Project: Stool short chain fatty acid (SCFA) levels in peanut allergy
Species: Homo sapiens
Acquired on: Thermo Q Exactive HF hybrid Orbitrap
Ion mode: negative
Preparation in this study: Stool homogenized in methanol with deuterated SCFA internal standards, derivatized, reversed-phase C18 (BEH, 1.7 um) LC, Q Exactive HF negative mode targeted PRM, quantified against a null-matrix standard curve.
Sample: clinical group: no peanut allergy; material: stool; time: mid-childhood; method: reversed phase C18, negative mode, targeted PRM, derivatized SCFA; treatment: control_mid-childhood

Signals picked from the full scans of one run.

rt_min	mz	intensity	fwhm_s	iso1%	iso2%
9.46	360.8574	8.7e3	11	-	-
9.46	459.1266	8.3e3	2	-	-
9.46	380.1591	7.8e3	11	-	-
9.46	463.0771	7.4e3	2	-	-
9.46	239.0530	7.1e3	2	-	-
9.46	325.1654	6.8e3	10	-	-
9.46	224.9121	5.8e3	3	-	-
9.47	439.1403	1.9e4	6	-	-
9.47	290.8730	1.3e4	12	-	-
9.47	307.8900	1.2e4	6	-	-
9.47	165.0181	1.2e4	13	-	-
9.47	323.1682	9.4e3	11	-	-
9.47	294.9845	8.5e3	11	-	-
9.47	316.8964	8.0e3	10	-	-
9.47	280.1305	6.5e3	4	-	-
9.47	193.9313	6.0e3	3	-	-
9.47	325.9059	1.3e4	13	-	-
9.47	229.1438	1.2e4	4	-	-
9.47	259.9088	7.3e3	4	-	-
9.47	327.1905	6.9e3	3	-	-
9.47	373.9046	6.3e3	3	-	-
9.47	182.9204	6.2e3	5	-	-
9.47	227.1282	1.4e4	4	-	-
9.47	178.8143	1.1e4	12	-	-
9.47	394.8912	9.2e3	11	-	-
9.48	187.9334	1.6e4	13	-	-
9.48	237.1128	1.3e4	2	-	-
9.48	165.0545	9.0e3	12	-	-
9.48	386.8618	7.0e3	4	-	-
9.49	376.9033	2.1e4	11	-	-
9.49	370.8861	2.0e4	13	-	-
9.49	328.1664	1.4e4	4	-	-
9.49	196.9210	9.2e3	11	-	-
9.49	366.8743	8.8e3	11	-	-
9.49	235.9438	1.7e4	13	-	-
9.50	369.0802	2.3e4	4	-	-
9.50	255.0691	2.3e4	6	-	-
9.50	423.1453	1.8e4	5	-	-
9.50	385.1684	1.7e4	3	-	-
9.50	174.9970	1.6e4	4	-	-
9.50	342.9471	1.4e4	3	-	-
9.51	339.0185	2.4e4	4	-	-
9.51	315.1385	1.9e4	4	-	-
9.51	174.9135	1.8e4	12	-	-
9.51	257.1391	1.8e4	3	-	-
9.51	277.0138	1.6e4	2	-	-
9.52	321.0465	2.3e4	5	-	-
9.52	433.1272	2.0e4	2	-	-
9.52	201.1123	1.9e4	28	-	-
9.52	227.0375	1.9e4	5	-	-
9.52	415.0425	1.4e4	5	-	-
9.52	258.9154	2.4e4	2	-	-
9.52	333.0150	2.4e4	4	-	-
9.52	253.1441	2.3e4	11	-	-
9.52	152.0453	2.0e4	4	-	-
9.52	379.9214	1.5e4	7	-	-
9.52	181.0152	1.5e4	6	-	-
9.52	493.1482	1.5e4	2	-	-
9.52	463.8952	1.4e4	8	-	-
9.53	277.1778	2.3e4	4	-	-
9.53	250.9642	1.8e4	7	-	-
9.53	154.9174	1.7e4	3	-	-
9.53	150.9815	1.7e4	2	-	-
9.53	196.1162	1.7e4	4	-	-
9.54	208.9308	2.0e4	3	-	-
9.54	174.9958	1.9e4	9	-	-
9.55	188.9066	2.0e4	13	-	-
9.55	181.9461	1.5e4	9	-	-
9.56	282.1090	1.5e4	1	-	-
9.56	432.8646	1.2e4	6	-	-
9.56	228.9595	1.1e4	8	-	-
9.56	257.1752	1.0e4	3	-	-
9.56	181.9366	1.0e4	1	-	-
9.56	362.8742	9.0e3	5	-	-
9.56	201.0759	8.7e3	6	-	-
9.56	344.1249	7.8e3	2	-	-
9.56	187.9408	8.8e3	8	-	-
9.56	266.9940	6.4e3	2	-	-
9.56	175.0601	6.0e3	2	-	-
9.57	313.1278	1.4e4	3	-	-
9.57	155.8729	7.6e3	3	-	-
9.57	151.0388	1.2e4	18	-	-
9.57	255.0328	9.1e3	80	-	-
9.57	243.9555	8.0e3	26	-	-
9.57	328.8939	7.5e3	6	-	-
9.57	365.8883	7.2e3	3	-	-
9.58	388.8908	9.1e3	11	-	-
9.58	411.1090	6.1e3	3	-	-
9.58	308.1559	1.0e4	7	-	-
9.58	180.0404	9.6e3	68	-	-
9.58	287.1497	8.0e3	3	-	-
9.58	315.8327	6.5e3	2	-	-
9.59	290.9028	8.0e3	15	-	-
9.59	235.8616	7.8e3	12	-	-
9.59	359.1700	6.2e3	5	-	-
9.59	319.8886	6.1e3	5	-	-
9.59	287.1285	5.9e3	3	-	-
9.60	385.1323	8.9e3	6	-	-
9.60	159.1014	6.8e3	2	-	-
9.60	402.8982	6.3e3	8	-	-
9.60	322.9038	8.5e3	21	-	-
9.61	269.1391	1.0e4	6	-	-
9.61	356.1251	8.8e3	4	-	-
9.61	242.1755	8.0e3	10	-	-
9.61	384.8839	7.0e3	9	-	-
9.61	165.9295	6.5e3	4	-	-
9.61	174.9140	1.6e4	3	-	-
9.61	215.1281	1.4e4	20	-	-
9.61	323.1494	9.7e3	7	-	-
9.61	383.2072	7.3e3	5	-	-
9.62	254.9051	8.4e3	4	-	-
9.62	363.1244	7.9e3	8	-	-
9.62	286.9694	7.6e3	9	-	-
9.62	292.9864	7.0e3	14	-	-
9.62	197.9222	5.8e3	5	-	-
9.63	174.9149	1.2e4	2	-	-
9.63	318.0614	6.8e3	3	-	-
9.64	345.1549	1.7e4	6	-	-
9.64	197.1538	1.5e4	8	-	-
9.64	171.9796	9.4e3	3	-	-
9.64	195.0402	7.1e3	10	-	-
9.64	275.9057	7.1e3	4	-	-
9.64	336.8554	6.6e3	6	-	-
9.64	180.9301	6.3e3	1	-	-
9.64	342.1457	1.4e4	11	-	-
9.64	243.1595	6.6e3	2	-	-
9.64	222.9055	6.6e3	2	-	-
9.64	170.8321	6.3e3	6	-	-
9.65	267.8864	6.5e3	1	-	-
9.65	426.8476	6.3e3	8	-	-
9.65	219.9493	6.2e3	2	-	-
9.65	271.1548	6.5e3	14	-	-
9.66	159.9807	7.4e3	15	-	-
9.66	285.1339	6.8e3	13	-	-
9.66	265.0303	6.1e3	6	-	-
9.66	244.9390	5.8e3	3	-	-
9.66	174.9140	1.5e4	3	-	-
9.66	174.0010	6.3e3	17	-	-
9.67	180.9290	9.6e3	4	-	-
9.67	389.8911	6.1e3	13	-	-
9.67	307.1160	7.5e3	3	-	-
9.67	265.9102	6.5e3	6	-	-
9.68	423.1456	9.9e3	8	-	-
9.68	268.1914	7.5e3	4	-	-
9.68	459.8837	6.6e3	8	-	-
9.68	279.9541	6.3e3	2	-	-
9.68	212.1001	6.0e3	8	-	-
9.69	203.0555	7.3e3	5	-	-
9.69	299.1594	2.3e4	4	-	-
9.69	399.9193	8.5e3	8	-	-
9.69	223.9013	8.5e3	24	-	-
9.69	381.0875	7.7e3	2	-	-
9.69	320.8705	6.8e3	7	-	-
9.70	440.1318	1.3e4	3	-	-
9.70	162.0184	7.4e3	5	-	-
9.70	387.1479	6.6e3	8	-	-
9.70	399.1783	6.1e3	1	-	-
9.70	181.0859	2.0e4	10	-	-
9.70	331.1910	1.0e4	2	-	-
9.70	315.0730	9.1e3	3	-	-
9.70	352.9116	6.2e3	5	-	-
9.71	288.9530	9.7e3	59	-	-
9.71	317.1388	6.4e3	3	-	-
9.72	164.0453	6.2e3	1	-	-
9.72	269.1390	5.9e3	2	-	-
9.72	312.9348	6.2e3	7	-	-
9.73	305.9172	7.4e3	24	-	-
9.73	321.1524	7.2e3	2	-	-
9.73	274.8853	6.1e3	10	-	-
9.73	431.2281	1.1e4	3	-	-
9.73	244.9390	5.8e3	7	-	-
9.73	379.2332	6.9e3	5	-	-
9.73	275.9056	6.0e3	7	-	-
9.74	209.9345	7.9e3	30	-	-
9.74	311.0955	7.7e3	12	-	-
9.74	247.8896	6.8e3	6	-	-
9.74	263.8889	6.7e3	17	-	-
9.74	314.1677	7.1e3	9	-	-
9.74	225.9149	6.4e3	2	-	-
9.74	320.8704	6.2e3	4	-	-
9.74	455.1417	5.9e3	6	-	-
9.75	227.1281	1.8e4	7	-	-
9.75	174.9962	1.5e4	8	-	-
9.75	315.8327	5.9e3	6	-	-
9.76	255.0366	8.1e3	3	-	-
9.76	430.8599	7.8e3	19	-	-
9.76	371.1892	2.1e4	5	-	-
9.76	215.0090	1.7e4	6	-	-
9.76	190.9463	1.1e4	25	-	-
9.76	311.1491	6.2e3	3	-	-
9.76	180.9301	5.9e3	2	-	-
9.77	297.2433	2.4e4	8	18	-
9.77	411.1454	1.5e4	5	-	-
9.77	297.1165	1.1e4	9	-	-
9.77	181.0155	9.6e3	19	-	-
9.77	235.9901	7.8e3	15	-	-
9.78	212.1001	6.0e3	5	-	-
9.78	313.1279	5.8e3	6	-	-
9.78	178.8143	6.7e3	5	-	-
9.78	393.8932	6.5e3	18	-	-
9.78	234.1574	5.9e3	6	-	-
9.79	297.0599	2.3e4	4	-	-
9.79	369.1736	7.8e3	14	-	-
9.79	385.1217	7.2e3	5	-	-
9.79	187.8726	6.5e3	8	-	-
9.79	193.9312	6.2e3	5	-	-
9.79	295.8814	5.8e3	3	-	-
9.80	295.1369	7.1e3	16	-	-
9.80	318.9517	6.2e3	2	-	-
9.81	283.1005	1.1e4	4	-	-
9.81	169.0495	7.2e3	11	-	-
9.81	187.1329	6.1e3	7	-	-
9.81	180.9291	9.3e3	16	-	-
9.81	259.9089	6.3e3	6	-	-
9.81	342.8723	6.1e3	6	-	-
9.81	384.8840	6.0e3	4	-	-
9.81	190.9036	5.9e3	6	-	-
9.82	297.0631	2.0e4	3	-	-
9.82	383.2071	1.1e4	4	-	-
9.82	379.2333	7.4e3	4	-	-
9.82	244.8876	7.2e3	4	-	-
9.82	159.1015	7.1e3	37	-	-
9.82	471.2416	5.9e3	1	-	-
9.82	362.9020	5.9e3	6	-	-
9.82	234.9757	9.7e3	2	-	-
9.82	411.1329	7.1e3	7	-	-
9.82	392.8692	6.8e3	26	-	-
9.82	336.8555	6.3e3	10	-	-
9.82	218.9695	6.1e3	13	-	-
9.83	426.8477	6.7e3	6	-	-
9.83	245.1025	6.0e3	4	-	-
9.83	328.8940	7.0e3	3	-	-
9.83	383.1336	6.3e3	6	-	-
9.83	288.9141	6.2e3	10	-	-
9.84	248.9182	1.6e4	44	-	-
9.84	265.9102	6.2e3	12	-	-
9.84	363.8689	9.2e3	41	-	-
9.84	243.1232	8.8e3	43	-	-
9.84	273.1340	6.1e3	2	-	-
9.85	297.2437	2.3e4	6	-	-
9.85	359.1703	6.6e3	12	-	-
9.85	357.1545	6.5e3	4	-	-
9.85	174.9961	1.4e4	5	-	-
9.85	400.9088	8.3e3	27	-	-
9.85	444.8905	7.8e3	30	-	-
9.85	309.8560	7.6e3	24	-	-
9.85	311.1492	6.9e3	3	-	-
9.86	327.9734	6.7e3	6	-	-
9.86	266.9941	6.4e3	7	-	-
9.86	313.1112	7.8e3	10	-	-
9.87	269.1391	1.1e4	10	-	-
9.87	257.1390	7.1e3	7	-	-
9.87	168.9191	7.0e3	9	-	-
9.87	187.9408	6.8e3	5	-	-
9.87	290.9029	6.1e3	4	-	-
9.87	259.1911	6.0e3	3	-	-
9.87	368.9763	9.7e3	3	-	-
9.87	271.0853	8.9e3	2	-	-
9.87	160.8408	6.5e3	3	-	-
9.87	265.0303	6.3e3	7	-	-
9.87	366.9785	1.1e4	4	-	-
9.87	341.1599	8.7e3	27	-	-
9.87	369.1736	7.2e3	8	-	-
9.87	458.8611	5.9e3	10	-	-
9.88	338.0755	2.0e4	3	-	-
9.88	228.0952	6.8e3	2	-	-
9.88	343.1752	6.4e3	3	-	-
9.88	356.1250	6.0e3	2	-	-
9.88	197.9222	6.0e3	3	-	-
9.88	299.0953	6.3e3	5	-	-
9.89	178.8142	6.9e3	7	-	-
9.89	170.8321	6.6e3	14	-	-
9.89	159.9379	5.8e3	2	-	-
9.90	463.1381	1.3e4	11	-	-
9.90	385.1217	9.7e3	7	-	-
9.90	236.8868	6.3e3	7	-	-
9.90	256.8458	6.3e3	5	-	-
9.90	389.8911	5.9e3	5	-	-
9.90	439.1402	1.7e4	8	-	-
9.90	394.8911	7.0e3	9	-	-
9.90	352.9117	6.5e3	3	-	-
9.90	328.8939	5.8e3	2	-	-
9.91	381.1914	1.9e4	5	-	-
9.91	272.8984	1.0e4	81	-	-
9.91	385.9383	7.0e3	33	-	-
9.91	316.8962	6.6e3	4	-	-
9.91	379.1757	1.5e4	4	-	-
9.91	431.2280	9.0e3	3	-	-
9.91	273.1704	8.1e3	4	-	-
9.92	333.1703	7.3e3	2	-	-
9.92	437.8478	6.2e3	5	-	-
9.92	320.8704	8.5e3	6	-	-
9.92	383.1337	7.1e3	2	-	-
9.92	286.9694	6.2e3	17	-	-
9.93	263.8890	7.5e3	6	-	-
9.93	201.0759	7.0e3	3	-	-
9.93	180.8986	6.9e3	16	-	-
9.93	209.0116	6.5e3	2	-	-
9.93	385.1323	2.0e4	4	-	-
9.93	339.9081	7.8e3	20	-	-
9.93	335.1859	7.2e3	6	-	-
9.93	315.8327	6.8e3	6	-	-
9.93	219.8446	6.5e3	10	-	-
9.93	290.9029	5.9e3	6	-	-
9.94	174.9139	1.5e4	6	-	-
9.94	197.9222	6.5e3	1	-	-
9.94	395.2068	8.4e3	4	-	-
9.94	215.1645	6.8e3	5	-	-
9.94	231.0868	6.7e3	3	-	-
9.94	247.8896	6.3e3	8	-	-
9.95	185.0809	8.1e3	29	-	-
9.95	426.8475	7.8e3	6	-	-
9.95	390.9010	6.0e3	4	-	-
9.95	174.9961	1.5e4	5	-	-
9.95	257.1754	9.1e3	5	-	-
9.95	235.9902	7.9e3	25	-	-
9.96	385.1687	2.2e4	12	-	-
9.96	322.9037	6.3e3	2	-	-
9.96	184.0189	6.2e3	2	-	-
9.96	459.8837	6.2e3	19	-	-
9.96	295.8813	6.7e3	6	-	-
9.97	336.1753	6.1e3	4	-	-
9.97	342.8724	5.9e3	6	-	-
9.97	383.1335	5.8e3	2	-	-
9.97	331.0792	1.5e4	3	-	-
9.97	366.1034	7.4e3	3	-	-
9.97	435.1232	7.2e3	13	-	-
9.97	187.8726	7.1e3	20	-	-
9.97	259.9089	6.3e3	5	-	-
9.97	420.9063	6.1e3	3	-	-
9.97	253.1440	6.1e3	4	-	-
9.98	244.9848	8.4e3	2	-	-
9.98	274.8853	6.7e3	7	-	-
9.98	254.9052	6.6e3	7	-	-
9.98	200.1283	6.3e3	5	-	-
9.98	397.1628	2.0e4	3	-	-
9.98	319.1133	1.1e4	3	-	-
9.98	383.2071	9.0e3	4	-	-
9.98	277.9059	6.0e3	3	-	-
9.99	345.1702	1.6e4	3	-	-
9.99	273.1340	7.3e3	7	-	-
9.99	219.9493	7.2e3	3	-	-
9.99	168.9191	6.9e3	4	-	-
9.99	425.1614	6.4e3	17	-	-
9.99	441.1260	6.1e3	3	-	-
9.99	330.1787	1.5e4	3	-	-
9.99	198.9217	7.4e3	6	-	-
10.00	174.9964	1.4e4	3	-	-
10.00	181.0157	8.5e3	3	-	-
10.00	229.9004	7.6e3	23	-	-
10.00	313.1112	6.8e3	5	-	-
10.00	173.1172	6.0e3	5	-	-
10.00	154.9893	5.9e3	7	-	-
10.00	388.8908	8.5e3	30	-	-
10.00	187.1329	6.1e3	7	-	-
10.01	190.9478	2.1e4	7	-	-
10.01	170.8321	9.2e3	8	-	-
10.01	430.8600	6.9e3	14	-	-
10.01	174.0009	6.5e3	13	-	-
10.01	199.0967	8.0e3	45	-	-
10.01	365.8883	7.4e3	3	-	-
10.02	169.8326	9.4e3	31	-	-
10.02	235.8614	8.1e3	27	-	-
10.02	253.1440	5.9e3	3	-	-
10.02	390.9009	5.8e3	4	-	-
10.02	174.9135	1.5e4	4	-	-
10.02	180.9289	9.0e3	8	-	-
10.02	485.0690	6.6e3	4	-	-
10.02	181.0165	6.1e3	1	-	-
10.03	294.9847	9.7e3	49	-	-
10.03	320.8704	6.3e3	5	-	-
10.03	267.8864	6.1e3	3	-	-
10.03	312.9349	6.0e3	4	-	-
10.03	184.8948	6.0e3	7	-	-
10.03	295.1369	5.8e3	3	-	-
10.03	219.9493	6.6e3	4	-	-
10.03	322.9037	6.3e3	6	-	-
10.04	450.1175	1.1e4	32	-	-
10.04	385.8794	9.2e3	44	-	-
10.04	263.8889	7.1e3	5	-	-
10.04	239.9344	6.2e3	5	-	-
10.04	154.9949	6.1e3	4	-	-
10.05	373.1495	1.1e4	10	-	-
10.05	315.8327	6.9e3	29	-	-
10.05	403.8778	7.3e3	6	-	-
10.05	394.8912	6.5e3	4	-	-
10.05	243.1595	6.5e3	3	-	-
10.05	394.1382	6.5e3	3	-	-
10.06	339.1443	1.7e4	8	-	-
10.06	285.1258	8.2e3	6	-	-
10.06	193.9312	5.8e3	2	-	-
10.07	315.1435	2.1e4	4	-	-
10.07	461.1223	1.0e4	5	-	-
10.07	360.8574	7.9e3	37	-	-
10.07	388.8779	7.5e3	14	-	-
10.07	266.9941	7.4e3	10	-	-
10.07	371.1059	6.4e3	3	-	-
10.07	350.9232	5.8e3	2	-	-
10.07	215.9294	1.9e4	3	-	-
10.07	190.9479	1.8e4	4	-	-
